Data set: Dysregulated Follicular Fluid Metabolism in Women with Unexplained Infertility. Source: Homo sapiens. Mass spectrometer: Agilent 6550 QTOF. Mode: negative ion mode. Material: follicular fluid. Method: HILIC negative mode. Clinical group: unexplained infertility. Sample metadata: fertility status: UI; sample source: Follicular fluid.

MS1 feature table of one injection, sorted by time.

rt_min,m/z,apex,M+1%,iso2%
17.09,442.0663,1.7e3,-,-
17.09,716.5892,1.4e3,66,-
17.09,473.0646,1.3e3,-,-
17.09,291.0281,1.3e3,-,-
17.09,220.1428,1.2e3,-,-
17.09,443.0915,1.2e3,-,-
17.09,190.9955,1.1e3,-,-
17.09,461.1601,9.3e2,-,-
17.09,691.0287,7.8e2,-,-
17.09,116.9933,7.3e2,-,-
17.14,718.5997,1.6e3,49,37
17.14,817.1318,1.5e3,-,-
17.14,414.1074,1.2e3,-,-
17.14,473.1719,1.2e3,-,-
17.14,327.1810,1.1e3,-,-
17.14,450.0646,9.3e2,-,-
17.14,280.9803,9.1e2,-,-
17.14,152.0322,8.5e2,-,-
17.14,380.9764,8.4e2,-,-
17.14,330.9777,8.4e2,-,-
17.14,412.1084,8.1e2,-,-
17.14,268.0810,7.8e2,-,-
17.18,436.0673,1.6e3,-,-
17.18,193.0493,1.5e3,-,-
17.18,703.4835,1.1e3,-,-
17.18,489.1545,1.1e3,-,-
17.18,309.0433,1.1e3,-,-
17.18,717.4976,1.1e3,62,-
17.18,631.4979,1.1e3,-,-
17.18,730.6091,1.1e3,-,-
17.18,318.0909,1.0e3,-,-
17.18,442.0987,9.7e2,-,-
17.18,529.3011,9.4e2,-,-
17.18,558.1941,9.1e2,-,-
17.18,338.2029,9.1e2,-,-
17.18,232.0598,8.7e2,-,-
17.18,401.0725,8.6e2,-,-
17.18,360.0999,8.3e2,-,-
17.18,465.2986,8.1e2,-,-
17.18,170.0145,7.9e2,-,-
17.18,501.1743,7.9e2,-,-
17.18,230.9838,7.4e2,-,-
17.18,728.6235,7.3e2,-,-
17.18,369.1210,7.0e2,-,-
17.22,402.1322,1.4e3,-,-
17.22,425.2518,1.2e3,-,-
17.22,732.6172,1.2e3,-,-
17.22,421.1494,1.1e3,-,-
17.22,744.6196,1.1e3,-,-
17.22,174.0546,1.1e3,-,-
17.22,485.2729,9.9e2,-,-
17.22,329.2280,9.3e2,-,-
17.22,430.9725,7.9e2,-,-
17.22,266.9841,7.8e2,-,-
17.22,409.2271,7.4e2,-,-
17.22,250.0706,7.1e2,-,-
17.22,383.1724,6.6e2,-,-
17.22,577.3537,6.4e2,-,-
17.22,442.1344,6.1e2,-,-
17.22,747.5313,5.7e2,-,-
17.27,290.0603,1.6e3,-,-
17.27,431.1676,1.4e3,-,-
17.27,731.5148,1.3e3,54,-
17.27,745.5297,1.2e3,-,-
17.27,391.0991,9.5e2,-,-
17.27,433.0609,9.4e2,-,-
17.27,759.5436,8.6e2,-,-
17.27,604.4568,8.4e2,-,-
17.27,369.0964,7.3e2,-,-
17.27,372.1026,6.0e2,-,-
17.32,365.0432,1.1e3,-,-
17.32,746.6333,1.1e3,-,-
17.32,477.2131,8.3e2,-,-
17.32,283.1049,8.0e2,-,-
17.32,659.5306,6.7e2,-,-
17.32,504.2037,5.7e2,-,-
17.32,424.0856,5.7e2,-,-
17.32,121.0262,5.5e2,-,-
17.34,321.2055,1.6e3,-,-
17.34,333.1015,1.4e3,-,-
17.34,298.1519,1.2e3,-,-
17.34,361.0960,1.1e3,-,-
17.34,330.0829,8.6e2,-,-
17.34,445.0627,7.1e2,-,-
17.34,351.0881,6.1e2,-,-
17.34,370.1128,6.1e2,-,-
17.34,358.0843,5.9e2,-,-
17.34,637.0646,4.9e2,-,-
17.38,246.0530,1.7e3,-,-
17.38,277.0464,1.1e3,-,-
17.38,249.9711,1.1e3,-,-
17.38,801.5908,9.1e2,-,-
17.38,655.4337,8.9e2,-,-
17.38,270.0362,8.1e2,-,-
17.38,697.4777,8.0e2,-,-
17.38,352.2801,7.8e2,-,-
17.38,774.6616,6.6e2,-,-
17.38,758.6683,6.2e2,-,-
17.38,339.0269,6.1e2,-,-
17.38,685.4037,5.7e2,-,-
17.38,256.2330,5.0e2,-,-
17.38,502.0636,4.9e2,-,-
17.41,310.9865,9.9e2,-,-
17.47,547.0708,1.0e3,-,-
17.47,515.0560,8.9e2,-,-
17.47,132.9929,4.2e2,-,-
17.52,171.0161,8.9e2,-,-
17.52,138.0169,6.8e2,-,-
17.53,403.3010,1.7e3,-,-
17.53,773.1434,1.5e3,-,-
17.53,360.1296,5.1e2,-,-
17.53,349.0823,4.9e2,-,-
17.53,263.1028,4.7e2,-,-
17.57,724.0762,1.0e3,-,-
17.57,291.0412,6.7e2,-,-
17.57,209.9305,6.1e2,-,-
17.57,287.9073,6.0e2,-,-
17.57,682.1004,5.5e2,-,-
17.57,372.1290,4.9e2,-,-
17.61,153.0165,1.3e3,-,-
17.61,375.2706,9.2e2,-,-
17.61,843.1327,8.8e2,-,-
17.61,364.8840,7.1e2,-,-
17.61,310.8965,6.5e2,-,-
17.61,294.8835,5.1e2,-,-
17.61,957.0319,4.2e2,-,-
17.66,174.9500,1.4e3,-,-
17.66,268.8969,1.2e3,-,-
17.66,774.1464,7.9e2,-,-
17.66,236.9155,7.3e2,-,-
17.66,235.9156,6.4e2,-,-
17.66,845.0227,6.3e2,-,-
17.66,370.8636,6.0e2,-,-
17.66,621.0190,5.0e2,-,-
17.66,503.0785,4.7e2,-,-
17.66,312.8977,4.4e2,-,-
17.70,342.0213,1.0e3,-,-
17.70,274.8765,9.3e2,-,-
17.70,147.0059,9.1e2,-,-
17.70,156.9411,7.7e2,-,-
17.70,817.0181,7.0e2,-,-
17.70,195.9022,6.3e2,-,-
17.70,215.0030,6.0e2,-,-
17.70,679.0027,5.1e2,-,-
17.70,849.0268,4.2e2,-,-
17.72,214.9102,1.4e3,-,-
17.72,917.0203,5.4e2,-,-
17.72,807.0114,5.3e2,-,-
17.76,947.0283,6.5e2,-,-
17.76,963.0192,5.5e2,-,-
17.76,756.1348,5.3e2,-,-
17.76,606.9953,4.9e2,-,-
17.76,735.0391,4.6e2,-,-
17.80,345.0241,8.0e2,-,-
17.80,109.0268,7.6e2,-,-
17.80,813.0227,6.9e2,-,-
17.80,971.0137,5.7e2,-,-
17.80,272.8798,5.6e2,-,-
17.80,961.0186,5.0e2,-,-
17.80,681.0082,4.9e2,-,-
17.85,125.9436,9.0e2,-,-
17.85,833.0096,6.2e2,-,-
17.85,737.0105,6.2e2,-,-
17.85,913.0185,5.4e2,-,-
17.85,776.9947,5.4e2,-,-
17.85,983.0304,5.3e2,-,-
17.85,809.0199,5.2e2,-,-
17.85,831.0300,5.0e2,-,-
17.85,673.0005,4.6e2,-,-
17.89,283.0401,7.8e2,-,-
17.89,629.3771,6.5e2,-,-
17.89,760.9985,6.4e2,-,-
17.89,869.0131,6.3e2,-,-
17.89,779.0198,6.0e2,-,-
17.89,965.0207,5.8e2,-,-
17.89,572.0671,5.7e2,-,-
17.89,759.0180,5.5e2,-,-
17.89,933.0259,5.4e2,-,-
17.89,437.1580,5.2e2,-,-
17.89,304.0560,5.0e2,-,-
17.89,872.9942,5.0e2,-,-
17.89,995.0331,4.7e2,-,-
17.91,842.1311,1.7e3,-,-
17.91,307.0318,1.5e3,-,-
17.91,431.0830,1.2e3,-,-
17.91,114.9317,9.4e2,-,-
17.91,761.0099,5.5e2,-,-
17.91,596.9926,4.5e2,-,-
17.94,828.1199,1.4e3,46,-
17.94,755.1325,1.2e3,-,-
17.94,617.0520,1.1e3,-,-
17.94,370.1155,9.7e2,-,-
17.94,813.1372,8.0e2,-,-
17.94,827.0294,7.8e2,-,-
17.94,771.0084,6.4e2,-,-
17.94,859.0208,6.3e2,-,-
17.94,949.0168,6.1e2,-,-
17.94,849.6449,6.0e2,-,-
17.94,905.0177,5.8e2,-,-
17.94,919.0089,5.6e2,-,-
17.94,637.0704,5.6e2,-,-
17.94,879.0283,5.5e2,-,-
17.94,973.0240,5.5e2,-,-
17.94,858.0222,4.7e2,-,-
17.99,841.1329,1.4e3,-,-
17.99,251.0342,1.2e3,-,-
17.99,631.4993,7.4e2,-,-
17.99,823.0258,6.3e2,-,-
17.99,245.0930,6.1e2,-,-
18.02,773.0084,7.4e2,-,-
18.02,849.0167,7.0e2,-,-
18.02,729.0044,5.9e2,-,-
18.02,155.8631,5.7e2,-,-
18.02,967.0212,5.2e2,-,-
18.02,997.0110,5.2e2,-,-
18.06,384.1309,7.8e2,-,-
18.06,689.0130,7.1e2,-,-
18.06,815.0106,6.7e2,-,-
18.06,642.9944,6.6e2,-,-
18.06,839.0221,6.4e2,-,-
18.06,365.0451,6.3e2,-,-
18.06,875.0144,6.3e2,-,-
18.06,607.0086,5.8e2,-,-
18.06,455.1679,5.6e2,-,-
18.06,953.0178,5.6e2,-,-
18.06,585.0068,5.5e2,-,-
18.06,931.0084,5.5e2,-,-
18.06,404.1383,5.4e2,-,-
18.06,699.0729,5.3e2,-,-
18.06,732.0203,4.9e2,-,-
18.06,640.9971,4.7e2,-,-
18.08,683.0038,7.3e2,-,-
18.08,873.0109,7.1e2,-,-
18.08,841.0233,6.9e2,-,-
18.08,688.9976,6.7e2,-,-
18.08,843.0219,6.4e2,-,-
18.08,389.0734,4.7e2,-,-
18.08,730.6115,4.1e2,-,-
18.10,783.3793,8.9e2,-,-
18.10,829.0113,8.4e2,-,-
18.10,847.0061,8.3e2,-,-
18.10,813.0110,7.5e2,-,-
18.10,851.0158,6.9e2,-,-
18.10,675.0004,6.5e2,-,-
18.10,747.0110,6.1e2,-,-
18.10,420.1090,5.7e2,-,-
18.10,528.9962,5.5e2,-,-
18.10,941.0344,5.3e2,-,-
18.10,667.0066,5.1e2,-,-
18.13,123.9466,9.4e2,-,-
18.13,144.9672,8.5e2,-,-
18.13,637.0045,7.7e2,-,-
18.13,313.0953,7.1e2,-,-
18.13,724.0646,6.9e2,-,-
18.13,130.9926,6.8e2,-,-
18.13,358.0869,6.6e2,-,-
18.13,998.1108,6.5e2,-,-
18.13,234.9860,6.5e2,-,-
18.13,947.0122,6.4e2,-,-
18.13,823.0154,6.4e2,-,-
18.13,855.0110,6.3e2,-,-
18.13,887.0163,6.0e2,-,-
18.13,360.1282,5.8e2,-,-
18.13,590.9940,5.8e2,-,-
18.13,965.0057,5.7e2,-,-
18.13,731.5130,5.3e2,-,-
18.13,662.9928,5.2e2,-,-
18.18,327.1987,1.2e3,-,-
18.18,664.0916,8.3e2,-,-
18.18,703.0085,8.0e2,-,-
18.18,769.0117,7.2e2,-,-
18.18,678.9861,6.9e2,-,-
18.18,502.1997,6.5e2,-,-
18.18,784.9955,6.3e2,-,-
18.18,869.0239,6.1e2,-,-
18.18,887.0030,6.1e2,-,-
18.18,904.9984,5.9e2,-,-
18.18,332.0824,5.3e2,-,-
18.18,659.0028,4.8e2,-,-
18.21,298.0311,1.2e3,-,-
18.21,877.0205,8.2e2,-,-
18.21,820.5519,7.7e2,-,-
18.21,915.0085,7.7e2,-,-
18.21,849.0111,7.6e2,-,-
18.21,721.0007,7.5e2,-,-
18.21,197.9689,7.0e2,-,-
18.21,959.0269,6.4e2,-,-
18.21,745.5291,6.2e2,-,-
18.21,933.0150,5.8e2,-,-
18.21,975.0344,5.0e2,-,-
18.25,646.2373,1.2e3,-,-
18.25,153.8654,9.6e2,-,-
18.25,917.0227,8.2e2,-,-
18.25,333.0993,8.1e2,-,-
18.25,783.0194,7.3e2,-,-
18.25,951.0241,7.0e2,-,-
18.25,939.0271,6.9e2,-,-
18.25,640.9911,6.7e2,-,-
18.25,865.0128,6.2e2,-,-
18.25,857.0079,6.2e2,-,-
18.25,946.0079,4.9e2,-,-
18.25,516.2136,4.4e2,-,-
18.27,195.9728,1.1e3,-,-
18.27,383.1730,7.4e2,-,-
18.27,797.0235,7.1e2,-,-
18.27,817.0041,6.7e2,-,-
18.27,843.0062,6.3e2,-,-
18.27,657.0022,6.2e2,-,-
18.27,499.1579,6.1e2,-,-
18.27,665.0005,5.1e2,-,-
18.27,700.5941,4.8e2,-,-
18.27,722.0230,4.4e2,-,-
18.28,389.1132,9.5e2,-,-
18.28,792.5226,7.6e2,-,-
18.28,757.0118,6.9e2,-,-
18.28,739.0078,6.9e2,-,-
18.28,859.0130,6.8e2,-,-
18.28,215.0062,6.4e2,-,-
18.28,699.0719,5.7e2,-,-
18.28,794.5324,5.3e2,-,-
18.32,442.1365,8.2e2,-,-
18.32,801.0123,8.1e2,-,-
18.32,903.0169,7.0e2,-,-
18.32,929.0114,6.6e2,-,-
18.32,381.2256,6.4e2,-,-
18.32,791.0022,6.4e2,-,-
18.32,979.0057,5.4e2,-,-
18.32,496.9956,5.4e2,-,-
18.32,173.0422,5.0e2,-,-
18.36,893.0250,8.0e2,-,-
18.36,813.0106,7.9e2,-,-
18.36,943.0084,7.4e2,-,-
18.36,759.0097,6.8e2,-,-
18.36,772.9937,6.5e2,-,-
18.36,985.0004,6.3e2,-,-
18.36,715.0071,6.3e2,-,-
18.36,921.0097,6.1e2,-,-
18.36,249.9714,6.0e2,-,-
18.36,879.0250,5.8e2,-,-
18.36,953.0268,5.7e2,-,-
18.36,696.4534,5.6e2,-,-
18.36,993.0205,5.2e2,-,-
18.36,340.0428,5.2e2,-,-
18.40,415.0516,1.2e3,-,-
18.40,769.0032,8.3e2,-,-
18.40,815.0194,7.5e2,-,-
18.40,589.0003,7.0e2,-,-
18.40,763.0091,6.7e2,-,-
18.40,771.0000,6.4e2,-,-
18.40,875.0087,6.2e2,-,-
18.40,891.0175,6.0e2,-,-
18.40,680.9967,5.9e2,-,-
18.40,130.9928,5.2e2,-,-
18.44,163.0009,1.6e3,-,-
18.44,117.9260,1.1e3,-,-
18.44,542.1983,1.1e3,-,-
18.44,333.1033,1.0e3,-,-
18.44,318.0561,1.0e3,-,-
18.44,467.3055,7.6e2,-,-
18.44,913.0199,7.4e2,-,-
18.44,763.0197,6.4e2,-,-
18.44,955.0188,6.4e2,-,-
18.44,173.8256,5.9e2,-,-
18.44,957.0237,5.7e2,-,-
18.44,879.0139,5.7e2,-,-
18.44,941.0179,5.7e2,-,-
18.44,659.5296,5.1e2,-,-
18.44,339.0271,4.6e2,-,-
18.46,514.2017,8.8e2,-,-
18.46,372.1053,8.0e2,-,-
18.46,907.0181,7.5e2,-,-
18.46,671.0006,7.4e2,-,-
18.46,488.1605,7.1e2,-,-
18.46,681.0074,6.5e2,-,-
18.46,653.0025,6.3e2,-,-
18.46,513.1738,6.3e2,-,-
18.46,716.5920,6.2e2,-,-
18.46,979.0240,6.2e2,-,-
18.46,639.0057,6.0e2,-,-
18.46,544.2043,6.0e2,-,-
18.46,618.9986,5.4e2,-,-
18.49,465.0623,9.2e2,-,-
18.49,401.0732,8.1e2,-,-
18.49,939.0061,6.8e2,-,-
18.49,607.0011,6.6e2,-,-
18.49,865.0057,6.4e2,-,-
18.49,847.0175,6.3e2,-,-
18.49,722.9903,6.0e2,-,-
18.49,645.0004,6.0e2,-,-
18.49,177.0357,5.9e2,-,-
18.49,508.9935,5.7e2,-,-
18.49,415.1436,5.5e2,-,-
18.49,975.0231,5.2e2,-,-
18.55,861.0188,8.5e2,-,-
18.55,783.0112,7.3e2,-,-
18.55,681.0172,7.0e2,-,-
18.55,674.9991,6.9e2,-,-
18.55,967.0263,6.3e2,-,-
18.55,985.0240,6.1e2,-,-
18.55,637.0664,5.1e2,-,-
